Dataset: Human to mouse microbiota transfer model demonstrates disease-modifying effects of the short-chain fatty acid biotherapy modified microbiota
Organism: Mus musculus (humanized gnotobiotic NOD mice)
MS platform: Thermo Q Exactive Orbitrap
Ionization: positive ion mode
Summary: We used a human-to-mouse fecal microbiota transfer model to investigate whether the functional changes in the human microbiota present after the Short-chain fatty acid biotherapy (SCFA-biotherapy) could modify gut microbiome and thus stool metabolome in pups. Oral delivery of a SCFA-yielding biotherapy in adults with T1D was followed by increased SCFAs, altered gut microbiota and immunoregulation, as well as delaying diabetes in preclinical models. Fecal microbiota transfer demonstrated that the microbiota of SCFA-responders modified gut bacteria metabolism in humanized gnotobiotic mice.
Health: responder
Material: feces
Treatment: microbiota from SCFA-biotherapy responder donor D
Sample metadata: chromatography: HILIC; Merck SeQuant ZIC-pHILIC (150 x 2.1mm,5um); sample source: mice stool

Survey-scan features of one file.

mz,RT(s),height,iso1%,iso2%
275.1508,1276,3.8e6,-,-
330.1657,1276,1.0e6,-,-
163.1082,1277,3.7e6,8,-
404.2028,1277,1.1e6,-,-
417.1864,1277,1.0e6,-,-
303.2022,1278,1.4e6,19,-
276.1558,1278,1.3e6,-,-
252.1347,1279,4.1e6,15,-
274.1764,1279,1.9e6,-,-
294.1935,1279,1.6e6,-,-
359.1817,1279,1.0e6,-,-
141.1138,1280,1.5e6,-,-
235.1658,1281,1.0e6,-,-
327.2032,1283,2.8e6,20,-
191.1397,1283,2.0e6,-,-
360.1798,1285,1.3e6,-,-
251.1608,1285,9.7e5,-,-
329.1710,1286,4.4e6,19,-
115.0868,1286,1.6e6,-,-
123.5945,1286,1.6e6,-,-
132.1022,1286,1.2e6,18,42
195.1134,1286,1.2e6,19,-
229.1550,1287,1.3e6,-,-
259.1407,1288,1.4e6,-,-
285.1450,1288,1.2e6,-,-
146.1656,1289,1.9e6,-,-
242.1617,1291,2.9e6,12,-
236.1764,1291,2.3e6,-,-
229.1664,1291,1.2e6,-,-
225.1238,1292,3.5e6,12,-
177.1235,1292,1.4e6,-,-
97.9915,1293,4.5e6,-,-
301.1394,1293,2.2e6,15,-
197.1292,1293,1.6e6,-,-
194.1393,1293,1.6e6,10,-
182.1029,1294,3.6e6,-,-
164.1286,1294,3.1e6,8,-
238.1356,1294,2.1e6,26,-
407.1295,1295,2.1e6,21,-
316.1870,1295,1.0e6,21,-
399.1884,1296,1.8e6,17,-
122.0813,1296,1.5e6,-,-
343.1981,1297,2.6e6,15,-
252.1347,1299,4.2e6,-,-
167.1184,1300,1.5e6,-,-
130.0866,1302,5.0e6,7,-
188.1400,1302,1.1e6,-,-
144.1023,1303,1.9e6,-,-
254.1504,1303,1.2e6,15,-
274.1398,1303,1.1e6,-,-
354.1819,1303,9.8e5,-,-
181.1341,1304,2.4e6,13,-
481.2038,1304,1.5e6,22,-
162.0765,1305,3.7e6,7,-
152.0921,1305,1.7e6,7,-
117.1025,1306,1.3e6,-,-
376.1720,1307,3.7e6,19,-
259.1293,1308,4.0e6,14,-
175.1447,1308,1.2e6,-,-
260.1721,1312,1.3e6,-,-
234.1343,1312,1.2e6,-,-
289.1391,1315,2.6e6,14,-
219.1344,1316,1.5e6,14,-
189.1352,1317,2.5e6,-,-
179.1164,1319,1.2e6,-,-
423.1244,1323,2.4e6,24,-
439.1928,1323,1.0e6,-,-
320.1666,1324,1.1e6,-,-
215.1507,1324,9.7e5,-,-
275.1720,1325,2.9e6,-,-
200.6195,1326,1.0e6,-,-
358.2010,1331,3.8e6,15,-
191.0772,1331,1.8e6,-,-
129.1026,1331,4.5e6,11,-
288.0937,1331,3.8e6,-,-
226.0869,1331,2.2e6,11,-
155.1275,1332,2.5e6,-,-
293.2189,1332,2.2e6,17,-
148.1103,1332,2.1e6,-,-
200.1401,1332,1.4e6,-,-
331.1658,1332,9.9e5,-,-
434.1981,1333,1.2e6,24,-
147.1229,1334,1.5e6,-,-
174.1243,1336,1.1e6,-,-
147.1324,1337,2.1e6,-,-
378.1765,1352,1.2e6,-,-
204.1349,1354,1.3e6,-,-
90.0915,1366,1.3e6,-,-
90.0915,1374,2.6e6,-,-
90.0915,1384,5.0e6,5,-
90.0915,1392,3.5e6,-,-
146.1293,1401,1.1e6,-,-
175.1846,1404,1.0e6,-,-
387.2494,1405,1.0e6,-,-
349.2310,1406,4.1e6,14,-
288.0937,1406,3.3e6,-,-
158.0927,1406,2.9e6,9,-
130.0978,1406,2.8e6,-,-
116.0708,1406,2.4e6,-,-
197.1014,1407,3.4e6,-,-
